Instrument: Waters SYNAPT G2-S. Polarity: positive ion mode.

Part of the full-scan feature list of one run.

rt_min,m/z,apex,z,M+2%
9.79,430.224,6.8e4,2,-
9.79,408.211,6.2e4,2,-
9.79,452.237,5.6e4,2,-
9.79,240.232,4.9e4,1,-
9.79,837.459,4.3e4,1,9
9.79,474.250,3.8e4,2,-
9.79,343.295,3.3e4,1,-
9.79,496.264,2.8e4,2,-
9.79,881.485,2.0e4,1,14
9.79,925.511,8.1e3,1,16
9.79,771.450,5.8e3,1,-
9.79,299.161,5.3e3,-,-
9.81,518.277,2.0e4,2,-
9.81,381.253,1.6e4,1,-
9.81,540.289,1.5e4,2,-
9.81,562.303,1.1e4,2,-
9.81,584.315,9.2e3,2,-
9.81,606.328,8.3e3,2,-
9.81,628.341,7.2e3,2,-
9.81,313.162,6.4e3,-,-
9.81,650.354,6.0e3,2,-
9.81,455.908,4.4e3,3,-
9.81,301.177,4.2e3,-,-
9.81,441.232,4.2e3,3,-
9.81,969.536,4.1e3,1,-
9.83,672.367,5.0e3,2,-
9.83,485.260,4.9e3,3,-
9.83,470.583,4.6e3,3,-
9.83,694.379,4.2e3,2,-
9.83,514.609,3.8e3,3,-
9.87,365.135,1.8e5,1,2
9.89,402.357,8.5e3,-,-
9.92,161.096,1.2e4,1,-
9.92,249.183,5.6e3,1,-
9.92,201.088,5.5e3,-,-
9.92,255.193,3.7e3,-,-
9.94,337.235,3.4e4,1,-
9.94,369.171,5.8e3,1,-
9.96,335.125,7.8e5,1,1
9.96,301.141,1.9e5,1,1
9.96,351.099,1.9e4,1,7
9.96,149.023,1.6e4,1,-
9.96,163.039,1.6e4,1,-
9.96,413.067,1.2e4,1,14
9.96,261.043,7.9e3,1,-
9.96,397.095,7.8e3,1,-
9.98,289.153,7.2e4,1,-
9.98,310.235,1.5e4,-,-
9.98,211.101,4.7e3,-,-
9.98,288.253,4.4e3,-,-
9.98,268.099,3.8e3,-,-
10.02,299.219,4.0e3,-,-
10.04,377.205,9.6e3,-,-
10.04,293.208,7.2e3,-,-
10.04,266.209,4.0e3,-,-
10.07,315.156,1.5e5,1,2
10.07,421.231,1.4e5,1,2
10.07,399.250,2.1e4,1,-
10.07,331.121,1.2e4,1,-
10.07,337.137,1.0e4,1,-
10.07,393.099,7.1e3,1,-
10.07,318.239,5.0e3,-,-
10.07,437.206,4.2e3,-,-
10.09,430.388,5.2e3,-,-
10.12,295.223,4.8e3,1,-
10.12,274.141,4.4e3,-,-
10.12,252.159,4.0e3,-,-
10.14,295.187,1.0e4,1,-
10.18,385.197,6.9e3,-,-
10.18,191.143,4.8e3,-,-
10.20,309.202,4.5e5,1,1
10.20,387.146,5.7e3,-,-
10.20,297.203,4.9e3,-,-
10.20,338.230,4.9e3,-,-
10.22,409.282,1.0e4,1,-
10.22,425.214,8.2e3,-,-
10.22,357.261,4.5e3,-,-
10.22,401.286,3.8e3,-,-
10.24,393.308,1.4e5,1,3
10.24,268.264,2.8e4,1,-
10.24,371.326,2.4e4,1,-
10.24,329.172,1.9e4,1,6
10.24,269.208,1.9e4,1,-
10.24,317.208,1.1e4,-,-
10.25,405.260,8.5e4,1,-
10.25,361.235,4.7e4,1,-
10.25,313.235,1.7e4,1,-
10.27,449.286,7.3e4,1,-
10.27,493.313,4.9e4,1,-
10.27,537.338,2.9e4,1,6
10.27,581.364,1.8e4,1,-
10.27,625.390,1.1e4,1,-
10.27,399.212,6.0e3,1,-
10.27,669.416,5.0e3,1,-
10.29,519.946,8.9e3,3,-
10.29,534.621,8.6e3,3,-
10.29,549.298,8.2e3,3,-
10.29,593.323,6.0e3,3,-
10.29,563.972,5.5e3,3,-
10.29,578.647,4.7e3,3,-
